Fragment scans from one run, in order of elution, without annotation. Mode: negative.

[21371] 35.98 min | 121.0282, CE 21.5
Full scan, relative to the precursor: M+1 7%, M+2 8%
{68.5274; 3 | 69.0531; 76 | 97.2688; 4 | 121.0282; 100}

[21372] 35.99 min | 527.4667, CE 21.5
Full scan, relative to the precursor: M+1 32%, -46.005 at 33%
{91.0208; 2 | 93.0162; 2 | 112.9840; 2 | 115.9196; 1 | 133.0322; 1 | 146.9027; 1 | 188.0529; 1 | 212.9105; 2 | 241.9134; 5 | 327.8652; 1 | 435.4177; 3 | 516.4995; 1 | 527.4664; 100}

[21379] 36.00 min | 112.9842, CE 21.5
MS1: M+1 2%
{68.9943; 100 | 112.9842; 10}

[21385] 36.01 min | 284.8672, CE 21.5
{50.0017; 2 | 112.9842; 8 | 158.8890; 12 | 252.8771; 100 | 284.8668; 3}

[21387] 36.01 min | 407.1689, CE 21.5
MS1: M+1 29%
{62.8902; 3 | 68.9944; 5 | 112.9843; 100 | 127.9192; 3 | 129.0129; 2 | 184.8821; 3}

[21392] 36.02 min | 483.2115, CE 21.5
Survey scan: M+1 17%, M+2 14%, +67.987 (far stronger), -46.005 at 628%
{69.0119; 100 | 79.8707; 4 | 91.0205; 6 | 112.9845; 20 | 115.9195; 9 | 158.9748; 29 | 337.3580; 4 | 400.0567; 4}

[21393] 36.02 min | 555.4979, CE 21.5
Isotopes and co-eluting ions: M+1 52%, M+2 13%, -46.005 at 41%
{56.0413; 1 | 58.0609; 1 | 66.9660; 1 | 91.0205; 4 | 211.0713; 1 | 231.0549; 1 | 261.1153; 1 | 463.4529; 3 | 480.4251; 1 | 539.4720; 2 | 555.4979; 100}

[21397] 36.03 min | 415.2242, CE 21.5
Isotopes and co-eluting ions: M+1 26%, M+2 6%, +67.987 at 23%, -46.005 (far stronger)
{95.0071; 40 | 112.9842; 83 | 205.7920; 49 | 212.9096; 100}

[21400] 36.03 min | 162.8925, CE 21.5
{71.1027; 4 | 91.0210; 1 | 116.1386; 1 | 118.9915; 4 | 119.0490; 4 | 162.8926; 100}

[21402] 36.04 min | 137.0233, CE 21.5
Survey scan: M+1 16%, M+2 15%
{93.0331; 100 | 93.0445; 17 | 108.0203; 16 | 137.0235; 84}

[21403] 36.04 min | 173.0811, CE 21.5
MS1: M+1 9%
{50.0570; 3 | 57.0329; 9 | 59.0122; 12 | 76.9574; 3 | 78.9530; 9 | 89.0231; 4 | 99.0636; 3 | 111.0802; 46 | 112.9842; 13 | 126.9688; 4 | 127.1118; 7 | 129.0540; 4 | 129.0910; 7 | 148.0083; 3 | 150.1598; 3 | 155.8861; 6 | 156.8938; 7 | 173.0810; 100}

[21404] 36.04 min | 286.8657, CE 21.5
{87.0306; 3 | 112.9843; 14 | 119.9168; 4 | 136.0901; 3 | 160.8872; 6 | 254.8754; 100}

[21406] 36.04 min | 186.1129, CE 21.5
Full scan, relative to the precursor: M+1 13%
{99.9242; 3 | 112.9842; 4 | 125.0958; 48 | 137.9076; 2 | 142.8967; 19 | 158.8921; 30 | 186.1127; 100}

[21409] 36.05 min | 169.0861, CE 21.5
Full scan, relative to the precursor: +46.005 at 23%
{89.9679; 9 | 97.0649; 16 | 125.0595; 12 | 125.0959; 100 | 169.0863; 58}

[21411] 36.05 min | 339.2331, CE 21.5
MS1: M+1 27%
{163.1115; 4 | 339.2330; 100}

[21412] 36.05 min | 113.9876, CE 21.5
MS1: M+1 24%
{57.0330; 3 | 59.0485; 4 | 68.9943; 100 | 69.9976; 92 | 113.9876; 19}

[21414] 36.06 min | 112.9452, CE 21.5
{68.9942; 100}

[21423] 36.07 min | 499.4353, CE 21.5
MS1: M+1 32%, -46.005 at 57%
{91.0210; 3 | 97.0459; 2 | 108.9313; 2 | 112.9841; 9 | 154.1538; 2 | 157.9378; 2 | 185.8133; 2 | 391.2522; 2 | 407.3894; 4 | 456.3454; 2 | 499.4355; 100}

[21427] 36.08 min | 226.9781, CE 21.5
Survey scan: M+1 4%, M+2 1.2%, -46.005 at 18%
{68.9942; 8 | 69.0165; 6 | 112.9842; 100}

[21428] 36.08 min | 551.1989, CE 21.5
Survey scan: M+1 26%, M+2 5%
{68.9942; 11 | 112.9842; 100}

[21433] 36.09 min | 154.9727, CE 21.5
{58.9900; 11 | 60.9856; 26 | 68.9943; 18 | 112.9843; 100 | 154.9726; 3}

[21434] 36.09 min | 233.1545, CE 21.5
{53.9613; 1 | 70.9961; 4 | 73.9100; 1 | 83.0486; 2 | 100.9247; 1 | 112.9844; 7 | 120.0804; 1 | 133.0262; 1 | 137.0031; 2 | 138.9988; 23 | 157.8843; 4 | 158.8847; 5 | 158.8933; 3 | 159.0656; 1 | 159.8931; 5 | 174.8873; 1 | 188.9419; 7 | 189.9426; 2 | 200.8659; 5 | 200.9396; 22 | 201.8647; 3 | 201.9401; 26 | 233.1526; 100}

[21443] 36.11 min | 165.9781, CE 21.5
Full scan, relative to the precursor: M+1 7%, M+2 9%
{134.0059; 1 | 165.9781; 100}

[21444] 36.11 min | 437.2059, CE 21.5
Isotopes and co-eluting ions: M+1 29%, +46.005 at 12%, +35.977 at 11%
{68.9942; 9 | 112.9843; 100}

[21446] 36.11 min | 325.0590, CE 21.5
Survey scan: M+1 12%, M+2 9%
{73.0278; 1 | 112.9841; 1 | 162.0247; 30 | 163.0327; 15 | 266.8598; 1 | 288.2084; 1 | 325.0589; 100}

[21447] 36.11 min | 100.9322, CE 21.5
{51.9553; 3 | 100.9322; 100}

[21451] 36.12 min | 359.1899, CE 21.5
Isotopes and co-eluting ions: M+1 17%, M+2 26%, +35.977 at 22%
{109.0824; 23 | 112.9842; 68 | 166.9786; 22 | 233.1655; 100 | 295.1813; 44}

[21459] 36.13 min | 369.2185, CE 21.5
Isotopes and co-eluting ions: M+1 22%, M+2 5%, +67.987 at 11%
{69.8950; 40 | 69.8992; 8 | 76.9889; 4 | 109.9215; 5 | 112.9847; 6 | 232.9863; 24 | 233.1661; 60 | 295.1820; 100}

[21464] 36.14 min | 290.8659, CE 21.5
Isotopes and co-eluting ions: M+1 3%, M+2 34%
{164.8879; 11 | 258.8758; 100 | 290.8663; 3}

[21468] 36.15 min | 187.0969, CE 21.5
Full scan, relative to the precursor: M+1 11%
{59.0123; 3 | 99.9243; 7 | 100.9325; 3 | 115.9195; 5 | 116.9271; 5 | 125.0959; 47 | 126.0988; 3 | 129.8702; 2 | 129.9354; 2 | 131.9941; 2 | 142.8971; 19 | 142.9433; 3 | 143.0706; 3 | 143.8978; 27 | 158.8919; 30 | 159.8930; 45 | 187.0970; 100}

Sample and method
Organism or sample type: Solanum lycopersicum
MS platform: Thermo Q Exactive Plus Orbitrap
Sample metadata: treatment: control (no waterlogging); method: C30 reversed phase, negative mode; extract: isopropanol/chloroform/methanol lipid extraction; strain: Moneymaker; material: roots; chromatography: Reversed phase; Thermo Accucore C30 (150 x 2.1mm,2.6um)
Study: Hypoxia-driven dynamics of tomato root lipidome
